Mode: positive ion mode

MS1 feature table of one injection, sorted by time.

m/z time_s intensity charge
147.939 18 8.2e1 -
125.965 18 6.2e1 -
491.744 18 2.5e1 -
341.810 20 3.8e1 -
142.961 20 4.2e1 -
378.834 20 3.0e1 -
102.961 20 2.2e1 -
177.056 22 3.5e1 -
146.954 22 3.5e1 -
385.838 22 4.6e1 -
142.958 22 3.2e1 -
149.024 22 2.9e1 -
265.862 22 2.3e1 -
485.737 23 2.3e1 -
381.832 23 4.0e1 -
138.976 24 5.5e1 -
339.814 24 3.6e1 -
187.980 24 3.0e1 -
298.859 24 2.5e1 -
155.969 24 3.6e1 -
378.839 24 3.4e1 -
380.833 25 6.3e1 -
100.955 25 2.3e1 -
489.733 25 2.3e1 -
188.978 26 4.5e1 -
223.987 26 2.7e1 -
144.961 27 4.4e1 -
178.989 27 3.8e1 -
338.814 27 2.4e1 -
384.836 27 6.6e1 -
487.737 28 3.0e1 -
448.762 28 2.4e1 -
344.812 28 2.4e1 -
386.835 29 4.7e1 -
377.834 29 2.9e1 -
281.045 29 5.4e1 -
138.973 30 4.7e1 -
345.812 30 3.4e1 -
382.834 31 6.9e1 -
223.062 31 3.6e1 -
342.818 31 3.1e1 -
116.953 31 5.9e1 -
383.839 31 5.8e1 -
380.837 32 6.8e1 -
281.050 32 4.9e1 -
102.966 32 3.1e1 -
300.857 32 2.8e1 -
267.890 32 2.5e1 -
147.943 32 9.0e1 -
183.960 33 2.4e1 -
117.982 33 2.3e1 -
385.841 34 5.0e1 -
360.826 34 2.4e1 -
139.959 35 2.9e1 -
384.833 35 5.5e1 -
341.812 35 3.4e1 -
386.832 36 4.7e1 -
379.836 36 3.6e1 -
343.808 36 3.5e1 -
149.022 36 3.0e1 -
187.979 36 3.0e1 -
345.811 36 3.0e1 -
100.960 36 3.7e1 -
297.080 37 8.3e1 1
385.835 37 4.7e1 -
103.963 37 3.7e1 -
126.970 37 2.7e1 -
177.054 38 3.8e1 -
155.968 38 2.2e1 -
281.047 38 4.7e1 -
102.092 38 2.2e1 -
149.937 39 5.8e1 -
188.974 39 3.6e1 -
161.970 39 3.5e1 -
297.081 40 7.6e1 -
382.837 40 6.0e1 -
384.837 40 4.8e1 -
223.062 40 3.2e1 -
230.887 41 7.7e1 -
429.844 42 8.7e1 -
318.872 42 8.5e1 -
302.895 42 7.5e1 -
430.854 43 9.8e1 -
752.756 43 5.0e1 -
835.723 43 4.5e1 -
849.724 43 4.4e1 -
671.821 43 9.1e1 -
243.013 43 9.0e1 -
676.787 43 8.9e1 -
402.892 43 7.3e1 -
662.785 43 6.5e1 -
638.804 43 6.3e1 -
643.825 43 6.1e1 -
284.921 43 6.0e1 -
722.762 43 5.9e1 -
466.843 43 5.9e1 -
768.756 43 5.6e1 -
384.921 43 5.4e1 -
647.795 43 5.1e1 -
431.840 43 5.0e1 -
